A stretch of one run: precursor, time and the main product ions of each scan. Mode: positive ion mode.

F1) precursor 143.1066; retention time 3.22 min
mz,intensity
143.1043,100
86.9800,57
124.9990,51
84.9588,48
97.0978,47
125.0955,47
124.0761,45
118.9659,43
102.0126,39
102.8879,16

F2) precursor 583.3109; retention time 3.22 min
mz,intensity
395.2025,100
396.2029,20
249.1054,18
417.1771,14
352.2099,12
247.1063,12
124.9990,11
206.0569,11
203.0658,11
287.1665,11
127.0410,10
140.0681,10
301.1032,10
339.1961,10

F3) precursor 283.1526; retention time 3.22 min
mz,intensity
183.1046,100
225.0221,70
208.1052,47
265.1945,46
140.9683,43
112.0864,42
148.9571,40
134.0660,40
143.1029,39
189.1566,39
232.1461,37
279.0471,36
89.0446,35
126.0659,35

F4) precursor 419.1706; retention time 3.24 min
mz,intensity
401.1566,100
105.0345,86
251.1762,82
123.0464,80
370.1354,79
246.0856,77
330.1249,77
141.0958,76
275.0088,76
364.2319,76
382.7320,76
384.1411,75
298.6763,74
114.1075,71

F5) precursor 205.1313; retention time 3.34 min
mz,intensity
178.1234,100
205.1279,91
189.1095,77
169.0772,50
176.0811,46
105.0712,45
173.0657,45
149.0989,42
187.0654,42
160.0553,36
146.9983,33
181.0031,30
171.1027,28
133.1033,27

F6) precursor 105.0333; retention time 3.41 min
mz,intensity
105.0350,100
103.0494,33
75.9288,28

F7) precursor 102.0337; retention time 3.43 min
mz,intensity
88.0227,100
79.0224,46
97.0266,35
95.0829,6

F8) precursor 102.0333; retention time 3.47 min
mz,intensity
88.0233,100
79.0169,72
97.0332,66

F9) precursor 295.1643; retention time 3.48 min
mz,intensity
277.1571,100
259.1538,90
279.1486,74
162.0636,66
133.0637,56
173.1390,54
105.0712,52
272.9160,52
279.1938,52
97.0998,51
215.1207,50
123.0804,49
93.0718,48
247.0908,47

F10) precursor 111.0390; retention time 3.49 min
mz,intensity
98.5147,100
88.0252,71
108.5163,66
107.5183,51
99.5321,50
90.5242,47
107.0818,20

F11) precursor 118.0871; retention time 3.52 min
mz,intensity
118.0882,100
115.3532,31
84.2139,18

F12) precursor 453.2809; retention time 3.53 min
mz,intensity
453.2781,100
451.2661,69
433.2608,35
451.2237,34
367.2115,25
444.1966,25
140.0728,25
333.0042,24
368.6987,23
367.1734,23
335.1734,22
125.0902,20
135.0784,20
419.2221,20

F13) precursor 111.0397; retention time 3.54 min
mz,intensity
97.0292,100
96.0097,89
79.0188,87
99.0112,81

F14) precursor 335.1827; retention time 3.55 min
mz,intensity
335.1821,100
185.1372,94
123.0773,74
297.1836,68
130.0998,67
186.1176,67
195.0640,66
171.0994,64
160.0427,62
137.0595,61
153.1152,61
167.0708,61
285.0045,60
274.9427,58

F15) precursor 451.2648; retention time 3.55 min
mz,intensity
449.2107,100
449.2468,92
451.2582,86
146.1102,73
415.2021,72
288.1140,69
177.0029,61
337.1014,61
222.1398,60
235.0630,60
313.2133,60
413.2600,60
421.6515,60
370.8202,59

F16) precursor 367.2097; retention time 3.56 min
mz,intensity
365.1892,100
183.1463,68
127.0799,57
365.2939,56
135.0853,55
283.1214,55
249.1480,54
255.1393,53
124.0451,51
171.1280,50
123.0464,47
349.1942,46
233.1498,45
195.1001,44

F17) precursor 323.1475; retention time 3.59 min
mz,intensity
323.1476,100
221.0921,22
197.0459,20
195.1057,18
100.0962,18
181.0833,18
183.0817,18
179.0665,17
321.1544,17
223.1394,16
277.1689,16
280.7482,15
247.1313,15
109.0367,14

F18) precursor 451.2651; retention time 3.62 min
mz,intensity
449.2539,100
309.1771,50
161.0276,48
451.2628,47
249.1513,46
415.2104,45
123.0795,44
181.0620,44
245.1417,43
395.1995,43
335.1153,41
335.1444,41
219.1192,39
233.0802,39

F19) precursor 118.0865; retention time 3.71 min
mz,intensity
118.0869,100
86.8819,17

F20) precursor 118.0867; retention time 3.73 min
mz,intensity
118.0875,100
116.9666,21
117.0655,17

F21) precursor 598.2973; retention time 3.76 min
mz,intensity
184.0739,100
598.2944,95
183.1034,21
241.0595,18
413.1107,18
273.9944,17
281.1082,17
291.1047,17
180.0789,16
435.3090,16
105.0712,16
221.1336,16
311.1821,16
417.1652,16

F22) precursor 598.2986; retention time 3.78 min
mz,intensity
184.0748,100
121.0983,70
213.9997,66
437.2483,62
552.2825,62
161.0618,61
235.0937,60
283.1502,58
524.1565,57
595.2786,57
571.6555,56
357.1672,55
265.1397,54
356.1948,54

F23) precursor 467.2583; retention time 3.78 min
mz,intensity
311.2149,100
310.1707,83
465.2506,80
109.0970,75
433.2543,75
325.1609,73
187.0438,72
221.0302,72
449.2769,70
350.0571,69
467.2631,69
102.0690,67
127.0770,67
418.2014,65

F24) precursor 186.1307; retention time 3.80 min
mz,intensity
163.1140,100
157.9923,46
127.0950,43
94.0391,41
181.1259,41
183.1224,40
163.0776,39
111.0786,37
164.1125,37
143.9963,35
99.0608,34
186.1288,29
163.9394,26
119.9765,22

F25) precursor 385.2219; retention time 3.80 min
mz,intensity
385.2216,100
351.1278,95
337.1113,85
383.1969,69
369.1357,68
266.0892,59
368.2769,55
147.9134,55
251.1954,51
117.0936,50
279.0657,49
293.0790,48
175.1329,46
353.2335,45

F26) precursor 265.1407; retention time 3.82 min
mz,intensity
250.2195,100
119.0854,98
161.0933,98
247.0785,95
93.0661,88
113.0948,88
249.1515,86
187.1526,77
127.0748,73
175.9546,58

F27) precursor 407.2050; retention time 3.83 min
mz,intensity
407.2049,100
263.1237,36
391.1947,36
364.1327,35
345.2313,33
227.1275,30
141.0912,30
228.1445,27
184.1757,27
405.2356,27
204.0502,26
284.6861,26
373.1979,26
405.1961,26

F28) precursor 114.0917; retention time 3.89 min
mz,intensity
114.0918,100
88.0252,6

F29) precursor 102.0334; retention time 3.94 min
mz,intensity
97.0281,100
100.0345,92
88.0289,90
99.8557,34

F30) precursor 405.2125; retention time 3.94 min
mz,intensity
387.1953,100
388.2057,75
389.1876,74
250.1060,67
218.0815,62
253.1473,61
204.0528,60
223.0622,60
155.1019,59
217.1077,57
246.1318,57
335.1625,57
183.0441,54
213.1425,54

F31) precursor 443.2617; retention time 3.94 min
mz,intensity
443.2644,100
113.0968,56
375.2126,54
205.1675,52
179.1059,50
205.1277,49
114.0926,49
441.2018,49
413.9918,46
161.1360,45
238.1086,45
207.1370,44
227.1304,44
203.1083,43

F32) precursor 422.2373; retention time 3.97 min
mz,intensity
387.2081,100
245.1432,88
243.1226,84
227.1302,52
232.1316,52
133.1056,49
165.0636,49
191.1057,49
231.1296,46
243.0916,46
309.1910,45
321.0406,43
271.0865,42
228.1382,40

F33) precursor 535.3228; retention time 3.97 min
mz,intensity
227.0765,100
155.1093,78
319.1555,78
417.3600,78
191.1029,74
383.1482,74
324.1112,72
257.1917,70
503.0680,70
532.2568,70
197.0990,68
297.1597,68
151.0804,64
517.2384,64

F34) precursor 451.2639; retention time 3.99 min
mz,intensity
449.2096,100
449.2542,71
213.1193,41
451.2655,38
225.1133,37
183.0630,36
381.2167,36
233.0710,35
386.0917,35
135.0438,34
398.2443,33
140.0668,32
419.1407,32
193.1696,32

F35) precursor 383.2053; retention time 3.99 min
mz,intensity
383.2001,100
362.0414,43
175.1143,42
123.0398,41
260.1684,40
381.2046,40
159.1186,40
187.1117,36
347.1988,36
347.1062,34
133.1033,32
163.1130,31
225.0918,30
262.0926,30

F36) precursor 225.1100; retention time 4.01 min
mz,intensity
225.1140,100
209.0414,70
166.0613,67
127.1084,56
209.1132,53
208.1025,50
154.9386,49
95.0810,46
209.1495,44
207.1372,43
149.0616,35
143.9748,24
200.9723,23
134.1076,22

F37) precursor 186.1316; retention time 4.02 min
mz,intensity
163.1159,100
181.1343,38
145.1060,35
167.1184,32
181.0407,32
127.0950,28
123.0774,26
145.0143,24
129.1200,23
97.0626,22
141.9946,20
162.0080,12
159.8794,9

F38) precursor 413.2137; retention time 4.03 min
mz,intensity
413.2173,100
135.0832,30
195.1143,22
125.0954,21
223.1724,21
183.1008,21
411.1897,20
119.0832,19
331.2366,19
134.0685,18
377.2231,18
113.0991,18
259.1628,18
141.0912,18

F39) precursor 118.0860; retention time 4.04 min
mz,intensity
118.0865,100
118.0334,24
117.0549,17
118.5393,6

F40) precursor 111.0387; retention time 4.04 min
mz,intensity
99.0133,100
97.0284,62
88.0219,56

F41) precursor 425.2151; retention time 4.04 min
mz,intensity
425.2168,100
423.1883,53
348.1036,49
407.2409,46
236.1344,43
324.4015,43
409.2198,41
143.1031,37
147.0829,36
325.1144,35
249.1484,34
123.0951,34
203.0831,32
167.0723,31

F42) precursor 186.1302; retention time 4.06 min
mz,intensity
163.1159,100
181.1239,75
181.1503,57
97.9912,44
186.1288,43
132.9658,37
116.9709,35
127.0924,33
129.0861,32
133.0690,32
145.0191,31
163.1537,31
169.0359,30
151.0682,29

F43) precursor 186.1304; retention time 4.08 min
mz,intensity
127.0941,100
99.0686,86
186.1324,74
174.0820,70
163.1384,62
111.0617,60
145.1124,58
163.1160,57
162.0079,56
123.1193,50
91.0499,48
143.1078,46
143.9962,45
181.1248,42

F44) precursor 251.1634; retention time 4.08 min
mz,intensity
251.1605,100
123.0840,52
169.1238,48
133.9648,45
135.0808,41
226.9658,41
178.1341,40
151.1073,36
103.0756,32
191.1442,31
207.1314,30
166.1381,29
249.1482,26
201.0765,24

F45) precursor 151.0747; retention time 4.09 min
mz,intensity
107.0831,100
91.0537,77
89.0615,60
133.0621,43
133.1056,33

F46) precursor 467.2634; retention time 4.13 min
mz,intensity
467.2679,100
465.2918,45
431.2643,41
465.2459,35
251.1220,34
135.0900,33
191.0699,32
337.1088,31
281.1382,30
298.8791,30
104.1055,30
429.3650,30
459.0715,30
211.1302,28

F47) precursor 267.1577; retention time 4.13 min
mz,intensity
267.1559,100
191.9613,49
191.1414,40
228.1593,39
115.0715,36
228.2313,32
233.9763,31
175.1116,27
215.1819,25
209.1102,24
145.0190,22
236.1341,15
99.0409,11
252.0244,10

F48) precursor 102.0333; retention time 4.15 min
mz,intensity
88.0233,100
97.0273,58
100.0306,58
79.0134,51

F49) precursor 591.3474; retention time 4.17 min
mz,intensity
278.1909,100
279.1949,25
233.1346,14
280.1994,8
234.1392,5
218.1062,5
202.0802,4
339.1525,4
205.0991,3
219.1252,3
155.0852,3
575.3118,3
105.0710,3
117.0742,3

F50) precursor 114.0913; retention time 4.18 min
mz,intensity
114.0925,100
113.1688,19
113.1308,15

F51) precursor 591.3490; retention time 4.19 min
mz,intensity
278.1914,100
279.1922,24
233.1343,20
191.0833,13
278.2494,7
205.1050,7
178.0864,5
424.1496,5
234.1310,5
291.1455,4
179.0918,4
199.1221,4
278.0734,4
246.2198,4

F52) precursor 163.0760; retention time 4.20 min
mz,intensity
163.0721,100
106.0373,57
145.0669,50
147.1623,48
143.9962,41
105.0340,41
131.0426,41
148.0487,41
84.9563,11

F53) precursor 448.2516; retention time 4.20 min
mz,intensity
227.1296,100
189.1103,90
413.2134,75
251.1205,66
244.1360,50
125.0948,45
95.0848,43
123.0770,42
335.1831,42
346.1070,42
259.0793,39
414.2242,38
107.0839,37
99.0449,36

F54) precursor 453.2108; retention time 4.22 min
mz,intensity
453.2110,100
451.2645,70
226.0683,34
417.2385,31
213.1195,31
401.1419,30
440.0421,29
249.1828,28
90.0625,26
209.1132,26
312.1978,26
377.1833,26
393.2322,25
399.2569,25

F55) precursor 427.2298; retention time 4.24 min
mz,intensity
427.2310,100
211.0929,11
267.1237,10
95.0538,9
391.2039,9
193.1283,8
87.0432,7
134.1030,7
143.1006,7
217.1431,7
239.1191,7
140.1129,7
227.1217,7
261.1122,7

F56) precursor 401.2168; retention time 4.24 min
mz,intensity
401.2119,100
399.1788,63
144.0941,58
189.1068,54
226.0294,50
295.1552,50
365.2070,50
199.0885,49
175.1197,48
213.1101,48
165.0918,48
125.0948,47
385.1591,47
253.7570,46

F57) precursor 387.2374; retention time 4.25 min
mz,intensity
387.2325,100
153.0908,79
142.0918,54
201.1076,49
357.1635,49
179.0029,47
227.1366,45
230.1154,45
189.1186,44
219.1487,44
97.1038,43
370.7747,43
123.0840,42
327.1895,42

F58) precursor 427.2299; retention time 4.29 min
mz,intensity
427.2304,100
232.1432,12
279.1384,12
355.1148,11
287.1295,11
159.0835,11
372.1996,11
149.1124,10
207.0970,10
409.2729,10
410.7704,10
320.1116,10
268.1617,10
369.2027,10

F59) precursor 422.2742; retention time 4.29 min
mz,intensity
387.2366,100
245.1370,29
217.1447,15
388.2402,14
125.0938,11
97.1034,11
189.1123,10
227.1243,10
369.2278,9
228.1340,8
389.2412,8
124.9080,7
405.2493,7
235.1606,7

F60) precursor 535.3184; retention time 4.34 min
mz,intensity
535.3143,100
491.3305,34
137.0961,30
422.0724,30
184.0731,29
199.0969,28
123.0774,27
318.1408,27
196.0901,25
480.2976,25
387.1997,25
167.0722,25
503.3001,25
533.2615,25

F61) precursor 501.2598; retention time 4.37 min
mz,intensity
498.4106,100
416.2319,90
277.1492,86
149.0931,77
499.2542,76
247.0784,73
261.1081,72
344.1349,71
245.0390,67
124.0851,66
293.1808,66
479.1872,66
277.1856,64
219.0956,63

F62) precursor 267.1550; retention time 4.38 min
mz,intensity
85.0314,100
150.1070,100
231.1629,84
97.1017,82
175.0380,77
168.0500,76
251.1195,69
157.9247,64
249.1482,64
125.0925,62
173.1181,55
137.0588,53
125.0302,51
225.1366,50

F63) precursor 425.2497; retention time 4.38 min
mz,intensity
261.1152,100
210.9512,98
171.1567,97
375.2127,97
113.1074,95
280.9349,94
155.0722,91
301.1000,88
205.1249,84
168.0990,83
303.0971,81
228.1293,78
237.1525,78
239.1405,78

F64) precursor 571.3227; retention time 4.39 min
mz,intensity
517.3141,100
471.1845,87
337.1101,76
285.1341,61
425.2516,58
571.3279,58
226.9897,57
415.2185,57
537.2825,56
416.7674,55
535.2882,53
569.3524,53
170.1128,52
371.2156,52

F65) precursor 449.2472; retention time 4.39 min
mz,intensity
245.1377,100
227.1263,50
415.2335,37
189.1079,27
246.1380,23
225.1067,19
171.1037,17
125.0952,17
315.2080,15
244.9176,14
245.0670,14
83.0903,13
189.1540,13
418.7014,13

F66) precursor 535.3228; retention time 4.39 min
mz,intensity
535.3163,100
221.1395,63
223.0564,59
236.1709,49
516.2824,47
335.1553,47
351.0918,46
227.1095,45
533.2651,45
245.1323,43
298.2437,42
337.1136,41
499.3150,40
243.1537,40

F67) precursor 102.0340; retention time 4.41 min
mz,intensity
79.0177,100
97.0312,94
90.0190,58
88.0221,38
80.0631,32

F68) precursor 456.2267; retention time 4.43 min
mz,intensity
239.1277,100
456.2296,55
139.1145,25
291.1454,21
454.2203,20
95.0519,18
240.1291,18
193.1558,18
211.1028,18
228.1203,17
268.1163,17
140.0658,17
163.0775,17
239.0882,17

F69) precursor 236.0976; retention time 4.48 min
mz,intensity
236.0971,100
125.0992,94
179.0933,93
212.9947,78
222.1340,76
107.0819,75
227.0527,73
197.0433,70
123.1237,60
171.0970,52
220.1475,21
224.1564,9

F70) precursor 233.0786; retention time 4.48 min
mz,intensity
233.0780,100
210.1062,40
204.1411,32
151.0805,31
198.1107,28
124.0408,27
217.1052,24
217.1505,23
211.0784,23
159.1162,20

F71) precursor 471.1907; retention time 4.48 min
mz,intensity
471.1892,100
245.0703,54
227.0550,44
301.1053,38
319.1072,37
163.1103,31
213.1021,30
246.0690,30
272.1024,29
262.1475,28
455.1743,27
263.1334,27
402.1100,26
469.2992,26

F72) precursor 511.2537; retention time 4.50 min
mz,intensity
511.2511,100
299.1747,38
291.1488,37
509.3163,36
109.0679,32
495.3021,30
324.1113,29
479.3133,27
111.0449,27
134.0730,27
332.2320,27
432.3154,25
479.1436,25
493.3727,25

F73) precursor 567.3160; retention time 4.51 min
mz,intensity
565.3771,100
149.0979,73
99.0825,71
524.8939,71
565.3239,71
529.3228,70
289.1442,68
523.2237,66
287.1835,65
365.2409,65
395.2469,61
449.2893,61
513.3666,60
529.2067,60

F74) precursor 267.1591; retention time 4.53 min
mz,intensity
267.1556,100
251.1335,45
170.0584,42
177.0771,35
150.0583,34
147.1214,31
231.1539,29
155.1081,28
249.1483,26
207.1372,23
221.1692,23
265.3340,12

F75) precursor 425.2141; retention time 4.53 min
mz,intensity
425.2132,100
409.2129,73
109.0638,52
137.1008,48
406.2198,47
209.0471,44
209.1506,41
127.0815,39
285.1003,39
189.0885,39
225.1098,37
317.1771,37
151.0462,37
357.1071,37

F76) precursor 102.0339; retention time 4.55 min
mz,intensity
88.0233,100
79.0211,38
88.0065,15
87.9842,12
88.0569,5

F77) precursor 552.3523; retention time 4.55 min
mz,intensity
552.3539,100
549.3089,99
531.4991,60
550.2972,60
452.5313,56
147.1141,52
184.0670,51
123.0376,49
195.1169,47
209.1188,47
382.2693,47
124.0828,46
175.1459,45
267.1568,45

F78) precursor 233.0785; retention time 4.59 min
mz,intensity
233.0770,100
181.8118,30
171.1073,27
139.1145,27
215.1208,26
111.0827,25
217.1432,23
217.1110,22
215.0770,22
151.0755,20
214.0520,16
224.1057,15
153.1522,14
181.1556,9

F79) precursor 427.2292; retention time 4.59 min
mz,intensity
427.2289,100
357.1032,18
205.0594,17
425.2777,17
411.2436,15
295.1550,15
275.1803,14
123.0509,14
297.1666,14
149.0955,13
241.0133,13
163.1079,13
389.2623,13
217.0465,13

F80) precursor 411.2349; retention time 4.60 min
mz,intensity
377.2294,100
127.0814,99
397.2334,97
411.2297,97
189.1103,84
409.2569,84
145.1028,82
239.1036,82
349.1946,79
250.0653,76
172.0760,75
182.1228,75
303.0902,75
208.1426,72

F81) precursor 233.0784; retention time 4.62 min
mz,intensity
233.0794,100
200.2063,62
120.9692,42
96.0877,35
173.0841,32
131.0745,9
201.9993,5

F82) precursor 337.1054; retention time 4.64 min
mz,intensity
335.1918,100
290.2082,92
95.0848,83
331.0699,82
301.1311,81
335.2173,71
173.0815,69
218.1257,67
219.1810,64
278.1198,63
319.1521,61
308.2271,58
229.0009,57
87.0413,54

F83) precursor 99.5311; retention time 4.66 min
mz,intensity
99.5302,100
99.0766,59
99.0093,47
98.9875,22

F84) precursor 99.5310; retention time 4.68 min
mz,intensity
97.0098,100
90.5291,95
82.0462,39

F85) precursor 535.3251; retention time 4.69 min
mz,intensity
533.3075,100
469.1964,47
139.0373,43
211.1333,43
501.3208,43
296.1157,42
277.1660,41
333.2019,38
298.1752,38
535.3255,37
158.1973,37
355.2164,36
365.1425,36
154.1059,35

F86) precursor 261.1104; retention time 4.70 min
mz,intensity
261.1080,100
127.0680,51
218.0612,49
225.1844,45
208.1427,41
150.1339,38
188.0948,32
227.1633,31
243.1662,29
225.0591,28
244.1654,28
177.1697,25
207.1458,25
259.1083,20

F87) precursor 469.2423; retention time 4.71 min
mz,intensity
469.2401,100
111.0785,39
447.8286,38
165.0944,36
275.2035,36
304.2162,35
91.0595,33
360.2283,33
174.0663,33
235.0724,33
109.1095,32
140.0635,31
113.0568,31
345.0909,30

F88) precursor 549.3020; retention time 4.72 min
mz,intensity
383.2108,100
510.7623,73
310.2373,66
373.2132,66
133.9695,65
233.1136,65
372.1195,63
387.2139,63
337.1054,62
302.2707,61
527.5163,61
311.2571,60
406.2385,59
526.9833,59

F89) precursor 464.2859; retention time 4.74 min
mz,intensity
149.0654,100
245.1372,78
159.1137,70
419.1451,69
313.2031,67
273.1330,66
89.0616,63
199.1249,62
204.1467,62
251.1606,60
125.1014,59
141.0888,59
193.1559,56
429.2473,54

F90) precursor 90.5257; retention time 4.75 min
mz,intensity
90.5253,100
79.0189,91
88.5296,79
88.0215,42

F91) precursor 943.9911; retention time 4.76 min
mz,intensity
943.9981,100
203.0688,66
297.1908,62
149.1004,58
939.5717,58
369.2222,57
516.0143,57
233.1653,55
258.1811,55
342.2311,53
107.0490,51
285.1391,50
358.9729,50
518.7636,50

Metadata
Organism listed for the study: Homo sapiens
MS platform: maXis
Preparation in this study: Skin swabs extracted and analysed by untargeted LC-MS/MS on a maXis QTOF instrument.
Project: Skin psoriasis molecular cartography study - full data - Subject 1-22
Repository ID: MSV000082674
